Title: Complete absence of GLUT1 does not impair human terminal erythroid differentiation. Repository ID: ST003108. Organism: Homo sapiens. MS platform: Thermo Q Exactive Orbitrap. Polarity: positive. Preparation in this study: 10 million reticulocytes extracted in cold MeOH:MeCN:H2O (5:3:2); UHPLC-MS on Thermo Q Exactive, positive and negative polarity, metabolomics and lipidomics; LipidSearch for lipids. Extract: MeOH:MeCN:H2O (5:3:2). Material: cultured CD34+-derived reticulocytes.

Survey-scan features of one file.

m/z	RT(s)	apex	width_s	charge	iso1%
70.0489	154	5.6e3	9	-	-
806.5101	154	5.3e3	4	-	-
319.2838	154	4.5e4	6	-	-
429.2395	154	5.6e3	2	-	-
297.2397	155	9.4e4	3	1	17
275.2578	155	5.1e4	3	-	-
352.3205	155	4.3e4	3	-	-
374.3025	155	3.6e4	3	-	-
822.5616	155	9.0e3	14	-	-
834.6521	155	7.8e3	26	-	-
766.5701	155	7.4e3	3	-	-
757.6201	155	7.4e3	7	-	-
835.5999	155	6.7e3	6	-	-
790.5339	156	1.7e5	16	1	45
73.0656	156	9.0e4	3	-	-
774.5381	156	7.5e4	27	1	52
610.1833	156	5.4e4	12	1	56
563.2646	156	3.7e4	4	1	42
578.3447	156	2.9e4	3	-	-
840.5702	156	2.8e4	23	1	53
85.0655	156	2.6e4	3	-	-
311.1259	156	2.1e4	6	-	-
702.5344	156	1.8e4	3	-	-
813.5149	156	1.7e4	15	-	-
794.5284	156	1.2e4	16	-	-
812.5443	156	1.2e4	8	-	-
824.6488	156	9.3e3	40	-	-
797.5213	156	9.0e3	20	-	-
745.5908	156	8.7e3	45	-	-
816.6458	156	7.5e3	8	-	-
810.4995	156	6.5e3	5	-	-
282.1359	156	5.8e4	4	2	38
480.3080	156	4.7e4	4	1	27
658.5091	156	3.7e4	4	1	38
300.2893	156	2.6e4	2	-	-
690.5068	156	1.6e4	19	1	42
746.5609	156	1.6e4	25	-	-
427.2452	156	1.2e4	2	-	-
241.2033	156	8.1e3	24	-	-
325.2708	156	7.5e3	2	-	-
135.1168	156	6.9e3	3	-	-
453.3180	157	6.2e4	3	1	26
413.3253	157	1.6e4	2	-	-
448.3625	157	1.3e4	4	-	-
493.3306	157	3.7e4	2	-	-
538.3885	157	2.2e4	2	-	-
128.1183	157	2.2e4	5	-	-
167.1289	157	7.6e3	3	-	-
90.0556	157	6.8e3	37	-	-
85.0767	158	1.2e5	5	-	-
614.4829	158	5.6e4	4	1	33
97.0765	158	3.1e4	6	-	-
110.0716	158	2.9e4	6	-	-
137.0821	158	1.5e4	5	-	-
619.4381	158	1.5e4	5	-	-
131.5335	158	1.2e4	47	-	-
152.0817	158	1.1e4	15	-	-
114.0747	158	8.2e3	14	-	-
102.0747	158	5.2e3	4	-	-
81.0454	158	2.1e5	5	-	-
85.0403	158	1.9e5	4	-	-
99.0558	158	1.2e5	5	-	-
140.0817	158	1.0e5	5	-	-
100.0636	158	9.3e4	7	-	-
570.4567	158	9.2e4	4	1	34
179.0925	158	7.4e4	4	-	-
326.3048	158	5.6e4	3	-	-
163.0977	158	4.7e4	4	-	-
126.1027	158	4.2e4	5	-	-
390.3127	158	2.7e4	3	-	-
136.0869	158	2.6e4	6	-	-
575.4120	158	2.1e4	4	-	-
82.0533	158	2.1e4	4	-	-
71.0612	158	1.7e4	5	-	-
138.0661	158	1.7e4	10	-	-
124.0507	158	1.5e4	6	-	-
412.2946	158	1.5e4	2	-	-
120.0558	158	1.4e4	5	-	-
138.1025	158	1.2e4	17	-	-
119.0898	158	9.8e3	47	-	-
86.0607	158	9.8e3	25	-	-
121.0636	158	9.3e3	3	-	-
838.6306	158	7.5e3	24	-	-
150.1026	158	7.4e3	3	-	-
134.0712	158	7.3e3	3	-	-
171.0993	158	5.7e3	5	-	-
526.4306	159	1.7e5	4	1	30
111.0920	159	5.3e4	6	-	-
531.3860	159	3.8e4	4	1	37
155.1290	159	1.2e4	4	-	-
125.1074	159	9.5e3	7	-	-
786.6514	159	8.4e3	31	-	-
117.0661	159	7.4e3	4	-	-
814.5235	159	6.5e3	9	-	-
267.1564	159	6.3e3	7	-	-
191.1276	159	6.2e3	10	-	-
482.4043	159	2.6e5	4	1	30
487.3597	159	9.7e4	4	1	26
720.5433	159	2.8e4	28	-	-
544.3391	159	1.5e4	5	-	-
200.9721	159	1.1e4	30	-	-
117.1389	159	8.0e3	17	-	-
422.3832	160	7.6e4	4	1	26
195.1225	160	6.7e4	3	-	-
98.0718	160	4.9e4	6	-	-
382.2711	160	4.3e4	18	-	-
520.3391	160	2.5e4	4	1	30
510.4356	160	1.9e4	4	-	-
239.1485	160	1.5e4	4	-	-
222.1123	160	1.4e4	46	-	-
536.3337	160	1.4e4	2	-	-
200.1642	160	1.1e4	2	-	-
749.6227	160	9.5e3	41	-	-
96.0687	160	9.2e3	5	-	-
149.0821	160	8.2e3	9	-	-
86.0436	160	6.9e3	4	-	-
554.4618	160	6.9e3	3	-	-
425.2865	160	3.8e4	2	-	-
466.4096	160	3.5e4	3	1	32
237.1118	160	2.9e4	2	-	-
421.3515	160	2.3e4	3	-	-
420.3312	160	2.1e4	2	-	-
772.5504	160	1.7e4	26	-	-
259.0937	160	1.7e4	2	-	-
529.3729	160	9.2e3	8	-	-
130.0863	160	9.2e3	10	-	-
89.0603	160	7.1e3	3	-	-
355.2813	161	2.5e5	4	1	21
399.3074	161	2.3e5	3	1	25
350.3259	161	1.5e5	4	1	21
377.3255	161	1.2e5	3	1	25
151.0963	161	1.2e5	3	1	7
311.2551	161	9.5e4	4	1	22
333.2993	161	7.2e4	4	-	-
378.3571	161	7.1e4	4	1	22
72.0690	161	6.0e4	7	-	-
343.7870	161	3.1e4	23	2	30
107.0706	161	3.0e4	4	-	-
532.3389	161	2.7e4	3	-	-
110.5221	161	2.6e4	7	-	-
580.3600	161	2.5e4	3	-	-
334.3308	161	2.1e4	4	-	-
796.5168	161	1.7e4	16	-	-
161.0820	161	1.4e4	9	-	-
299.0786	161	1.2e4	3	-	-
551.3543	161	1.1e4	8	-	-
408.3309	161	1.1e4	2	-	-
800.6473	161	8.1e3	25	-	-
213.1461	161	7.9e3	11	-	-
130.0499	161	7.7e3	34	-	-
185.0766	161	6.9e3	26	-	-
427.3887	161	6.9e3	2	-	-
815.6946	161	5.6e3	14	-	-
355.0693	161	2.1e5	2	1	27
575.1043	161	1.9e5	2	1	46
519.1381	161	1.5e5	2	1	46
223.9881	161	1.0e5	43	-	-
297.0819	161	8.8e4	3	-	-
281.0504	161	5.5e4	2	-	-
248.0586	161	5.1e4	2	-	-
445.1192	161	4.5e4	2	1	30
224.0625	161	4.3e4	2	-	-
123.0791	161	3.4e4	7	-	-
315.0924	161	2.8e4	2	-	-
149.0448	161	2.5e4	3	-	-
322.0769	161	2.4e4	3	-	-
178.9905	161	2.2e4	26	-	-
308.0251	161	2.1e4	2	-	-
207.0320	161	1.9e4	2	-	-
375.0940	161	1.8e4	2	-	-
298.0813	161	1.6e4	3	-	-
636.4588	161	1.5e4	14	-	-
790.6188	161	1.1e4	28	-	-
775.6012	161	8.9e3	23	-	-
755.5683	161	7.5e3	16	-	-
371.3153	161	7.3e3	36	-	-
207.0174	162	8.6e3	45	-	-
140.9511	162	6.4e3	16	-	-
139.1229	162	5.5e3	9	-	-
438.2973	162	2.8e4	4	-	-
334.3026	162	1.7e4	4	-	-
562.3492	162	1.5e4	3	-	-
289.2732	162	1.5e4	7	-	-
165.9909	162	7.5e3	29	-	-
221.9937	162	6.1e3	16	-	-
752.5574	163	2.7e5	29	1	48
718.5368	163	2.6e5	27	1	44
689.5581	163	1.2e5	24	1	43
744.5528	163	9.5e4	31	-	-
336.2774	163	2.6e4	18	2	37
730.4879	163	2.3e4	2	-	-
364.3051	163	1.2e4	2	-	-
773.6232	163	1.2e4	27	-	-
773.5529	163	9.5e3	21	-	-
814.6244	163	7.4e3	22	-	-
812.5439	163	6.9e3	6	-	-
411.0932	163	6.9e3	9	-	-
816.5773	163	1.9e4	14	1	48
224.9878	163	1.1e4	27	-	-
757.6200	163	7.4e3	10	-	-
104.1074	163	7.4e3	11	-	-
859.5844	163	6.4e3	7	-	-
70.0489	163	6.0e3	5	-	-
852.4737	163	5.2e3	5	-	-
779.4804	164	6.0e3	13	-	-
368.4246	164	1.8e4	13	1	26
354.3359	164	1.7e4	3	-	-
486.2947	165	1.0e4	3	-	-
111.5221	165	9.5e3	10	-	-
137.9641	165	7.7e3	26	-	-
100.0636	165	1.8e5	2	-	-
99.0558	165	1.8e5	2	-	-
85.0767	165	1.2e5	3	-	-
72.0690	165	1.1e5	2	-	-
163.0977	165	6.1e4	2	-	-
98.0718	165	4.4e4	2	-	-
87.0923	165	3.8e4	5	-	-
82.0533	165	3.3e4	5	-	-
97.0765	165	3.1e4	3	-	-
464.3131	165	3.1e4	5	1	29
138.0661	165	1.9e4	4	-	-
548.3341	165	1.9e4	4	1	27
137.0821	165	1.8e4	5	-	-
128.1183	165	1.8e4	4	-	-
120.0558	165	1.6e4	6	-	-
161.0821	165	9.5e3	5	-	-
343.1312	165	9.2e3	9	-	-
149.0822	165	8.5e3	5	-	-
111.0556	165	8.1e3	5	-	-
135.0665	165	7.3e3	7	-	-
148.0967	165	6.6e3	12	-	-
415.3201	165	6.4e3	2	-	-
125.1074	165	6.1e3	4	-	-
842.4438	165	6.0e3	11	-	-
102.0748	165	5.7e3	4	-	-
256.2631	166	2.3e5	3	1	16
313.2732	166	6.1e3	9	-	-
762.5031	166	2.2e5	19	1	46
538.5187	166	1.0e5	8	1	38
784.4850	166	5.0e4	17	-	-
407.3517	166	1.1e4	4	-	-
782.6035	166	9.9e3	10	-	-
599.5025	166	7.3e3	5	-	-
839.5595	166	5.9e3	8	-	-
802.5328	166	5.2e3	4	-	-
842.6606	166	5.0e3	6	-	-
560.5005	167	7.6e4	8	1	36
520.5082	167	3.9e4	8	1	43
461.3231	167	1.8e4	3	-	-
778.4772	167	1.2e4	17	-	-
755.5394	167	9.4e3	29	-	-
816.6458	167	7.0e3	19	-	-
837.6033	167	6.6e3	10	-	-
594.3753	167	6.4e3	3	-	-
672.5245	167	6.0e3	3	-	-
411.7397	167	9.5e3	27	-	-
647.5110	167	6.7e3	13	-	-
840.4452	167	5.5e3	13	-	-
249.9148	167	5.3e3	5	-	-
628.4988	168	1.8e4	4	-	-
146.1175	168	5.0e3	6	-	-
81.0454	168	2.3e5	2	-	-
99.0558	168	1.3e5	2	-	-
584.4723	168	4.0e4	4	1	34
270.2787	168	1.5e4	3	-	-
589.4280	168	8.7e3	6	-	-
612.1608	168	6.8e3	2	-	-
380.3366	168	6.7e3	18	-	-
705.5801	169	4.3e4	23	-	-
90.5075	169	1.1e4	42	-	-
786.4960	169	8.2e3	16	-	-
87.0047	170	8.1e3	8	-	-
115.5739	170	7.1e3	35	-	-
68.9943	170	6.2e3	4	-	-
564.3654	170	1.3e4	4	-	-
502.3787	170	9.9e3	3	-	-
171.0994	170	5.4e3	11	-	-
225.1959	170	5.2e3	5	-	-
297.1693	171	1.4e4	2	-	-
97.5149	171	1.1e4	29	-	-
99.0142	171	9.2e3	27	-	-
408.3678	171	1.6e5	4	1	22
452.3940	171	1.1e5	5	1	27
413.3231	171	1.0e5	5	1	28
788.5189	171	9.8e4	20	1	46
457.3493	171	9.2e4	5	1	30
540.4463	171	6.8e4	5	1	31
391.3412	171	4.0e4	4	1	24
436.3991	171	3.2e4	4	1	32
397.7241	171	2.4e4	15	2	41
195.1226	171	2.3e4	5	-	-
785.4881	171	2.1e4	16	-	-
545.4015	171	1.8e4	4	-	-
754.5355	171	1.7e4	23	-	-
480.4252	171	1.1e4	4	-	-
239.1486	171	7.6e3	4	-	-
435.3675	171	7.1e3	3	-	-
766.5366	172	2.5e5	25	1	48
369.2971	172	1.2e5	5	1	22
496.4201	172	8.6e4	5	1	29
364.3415	172	8.0e4	5	1	21
520.3392	172	7.4e4	6	1	28
343.2853	172	7.1e4	21	-	-
745.5559	172	4.5e4	28	-	-
392.3728	172	3.9e4	5	1	20
501.3755	172	3.1e4	4	-	-
810.5005	172	2.0e4	11	-	-
546.4860	172	8.4e3	6	-	-
524.4514	172	7.7e3	4	-	-
386.7319	172	7.7e3	6	-	-
599.5027	172	7.6e3	2	-	-
862.4285	172	7.3e3	11	-	-
385.2716	172	6.4e3	3	-	-
822.5603	172	5.9e3	4	-	-
465.1268	172	5.8e3	12	-	-
524.5030	172	5.3e3	5	-	-
151.0964	172	5.3e4	5	-	-
325.2709	172	5.2e4	5	1	20
354.3361	172	3.4e4	3	-	-
376.3181	172	3.1e4	3	-	-
347.3151	172	3.0e4	5	1	26
666.6027	172	7.5e3	26	-	-
212.2007	172	6.8e3	4	-	-
543.3242	172	6.5e3	4	-	-
809.6501	172	6.1e3	13	-	-
107.0707	173	1.8e4	5	-	-
883.5316	173	1.7e4	2	-	-
348.3467	173	1.1e4	4	-	-
642.2093	173	1.3e4	3	1	46
381.3289	173	8.7e3	66	-	-
429.3724	173	8.0e3	6	-	-
433.2978	173	7.0e3	32	-	-
163.9904	174	5.1e4	39	-	-
172.9562	174	2.5e4	38	-	-
811.5037	174	1.2e4	10	-	-
410.7316	174	1.1e4	7	-	-
512.4669	174	1.0e4	7	-	-
131.9298	174	1.0e4	30	-	-
622.4434	174	9.6e3	15	-	-
706.5830	174	8.3e3	13	-	-
213.1461	174	8.0e3	11	-	-
612.1620	174	7.9e3	6	-	-
538.4828	174	6.9e3	4	-	-
169.9772	174	5.3e3	10	-	-
281.1646	174	5.0e3	5	-	-
833.5162	174	2.0e4	2	-	-
174.9533	174	7.9e3	33	-	-
403.7422	174	6.8e3	16	-	-
130.0863	174	6.3e3	17	-	-
213.9826	174	6.1e3	9	-	-
385.2920	174	5.6e3	13	-	-
89.5073	175	5.3e4	40	-	-
110.5221	175	3.0e4	13	-	-
270.2787	175	1.1e4	3	-	-
130.5334	175	8.3e3	16	-	-
383.3303	175	3.5e4	6	1	26
862.6239	175	2.8e4	5	1	52
122.9642	175	1.3e4	35	-	-
159.9691	175	1.1e4	31	-	-
726.5043	175	6.7e3	7	-	-
228.1957	176	2.5e5	2	1	13
408.3079	176	2.3e5	2	1	26
226.1799	176	1.8e5	2	1	14
244.1905	176	1.6e5	2	1	14
431.3839	176	1.3e5	2	1	22
209.1535	176	7.8e4	2	-	-
250.1775	176	6.4e4	2	-	-
198.1851	176	4.6e4	2	-	-
173.1324	176	4.4e4	2	-	-
221.1748	176	4.4e4	2	-	-
191.1428	176	3.9e4	2	-	-
208.1694	176	3.8e4	2	-	-
163.1480	176	3.3e4	2	-	-
884.6053	176	3.1e4	5	1	38
266.1723	176	3.0e4	2	-	-
211.1691	176	2.8e4	2	-	-
193.1586	176	2.6e4	3	-	-
116.1437	176	2.6e4	17	-	-
181.1585	176	2.4e4	2	-	-
227.1640	176	2.2e4	2	-	-
175.1480	176	2.0e4	2	-	-
710.5172	176	1.7e4	11	-	-
362.3025	176	1.5e4	2	-	-
118.0654	176	1.1e4	7	-	-
170.1538	176	1.0e4	10	-	-
147.9773	176	9.3e3	45	-	-
109.1016	176	8.3e3	9	-	-
128.9509	176	7.7e3	29	-	-
473.3444	176	7.6e3	16	-	-
77.9995	176	6.9e3	23	-	-
399.7637	176	5.3e3	7	-	-
128.1071	176	8.0e3	58	-	-
113.0170	176	7.5e3	22	-	-
81.0455	177	2.3e5	3	-	-
85.0767	177	1.2e5	2	-	-
98.0718	177	3.5e4	3	-	-
87.0923	177	3.4e4	4	-	-
126.1027	177	2.5e4	3	-	-
97.0766	177	2.5e4	4	-	-
123.0793	177	2.2e4	4	-	-
